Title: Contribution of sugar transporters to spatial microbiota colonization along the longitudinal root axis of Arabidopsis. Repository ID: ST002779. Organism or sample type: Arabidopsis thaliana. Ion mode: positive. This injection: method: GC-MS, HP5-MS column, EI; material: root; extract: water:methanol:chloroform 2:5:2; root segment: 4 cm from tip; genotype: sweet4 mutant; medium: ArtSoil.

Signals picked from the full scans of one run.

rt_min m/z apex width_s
18.25 259.1 4.9e3 2
18.25 421.2 4.7e3 2
18.25 262.1 4.5e3 2
18.25 305.1 4.1e3 2
18.25 87.0 2.4e3 4
18.25 169.0 2.0e3 2
18.25 218.1 5.3e3 4
18.26 129.0 5.7e3 4
18.26 204.1 8.2e3 3
18.27 299.1 5.0e3 3
18.27 387.1 3.4e3 3
18.27 315.0 1.8e3 3
18.27 300.0 1.7e3 2
18.36 117.0 8.1e3 2
18.36 132.0 4.7e3 2
18.37 369.3 6.6e3 1
18.37 129.0 3.8e3 2
18.37 145.0 3.7e3 2
18.38 218.0 4.9e3 2
18.38 146.1 2.5e3 2
18.42 331.1 2.9e3 2
18.42 319.1 2.3e3 2
18.42 307.1 2.5e3 2
18.42 262.1 2.3e3 2
18.47 307.1 2.0e3 2
18.48 182.1 1.8e3 2
18.52 197.0 3.0e3 2
18.52 233.0 1.9e3 2
18.52 331.1 3.1e3 2
18.55 305.1 2.2e3 3
18.55 192.0 1.7e3 4
18.55 389.1 3.9e3 2
18.55 243.0 2.3e3 3
18.55 246.0 1.8e3 2
18.55 433.1 1.7e3 2
18.56 315.1 1.6e4 2
18.56 299.1 1.3e4 2
18.56 387.1 6.9e3 2
18.56 343.1 2.0e3 2
18.56 332.1 1.8e3 2
18.56 217.1 1.3e4 5
18.56 191.0 7.9e3 3
18.56 218.1 4.4e3 4
18.56 219.0 1.8e3 4
18.56 204.1 1.6e4 2
18.56 142.9 2.0e3 3
18.56 189.0 1.8e3 2
18.57 361.1 4.6e3 2
18.58 105.0 2.7e3 3
18.58 201.0 2.0e3 2
18.63 295.1 2.2e3 2
18.63 221.1 5.3e3 3
18.64 306.1 1.9e3 2
18.65 261.1 2.8e3 2
18.65 243.0 1.7e3 2
18.65 361.2 1.0e4 2
18.70 245.0 1.7e3 2
18.72 129.0 4.4e3 3
18.72 201.0 2.1e3 2
18.77 205.1 4.9e3 2
18.77 401.1 2.2e3 2
18.78 430.2 8.5e3 1
18.78 360.1 6.3e3 2
18.78 520.3 4.1e3 2
18.78 245.0 3.1e3 2
18.78 361.1 2.6e3 2
18.78 201.0 2.0e3 2
18.89 165.1 4.2e3 2
18.95 320.1 2.0e3 2
18.95 271.0 1.9e3 2
18.95 169.0 2.1e3 2
18.95 243.0 2.0e3 2
18.95 231.0 2.0e3 2
18.96 361.2 1.5e4 2
18.96 275.1 3.1e3 2
18.96 157.0 2.5e3 2
19.01 130.0 4.2e3 3
19.01 143.0 2.5e3 4
19.01 259.0 2.0e3 2
19.01 129.0 5.0e3 4
19.01 289.1 2.6e3 2
19.01 215.0 2.4e3 2
19.01 407.1 2.4e3 1
19.01 243.0 2.1e3 2
19.03 245.1 3.0e3 3
19.04 155.0 2.4e3 3
19.04 257.0 2.4e3 3
19.04 217.1 1.6e4 3
19.04 117.1 8.5e3 5
19.04 363.2 8.3e3 2
19.04 273.1 7.7e3 2
19.04 319.1 3.9e3 2
19.04 364.2 3.6e3 1
19.04 231.1 3.6e3 3
19.04 383.3 3.6e3 1
19.04 157.0 3.4e3 3
19.04 189.0 2.6e3 4
19.04 229.1 1.8e3 3
19.04 183.0 2.3e3 2
19.06 116.0 2.4e3 3
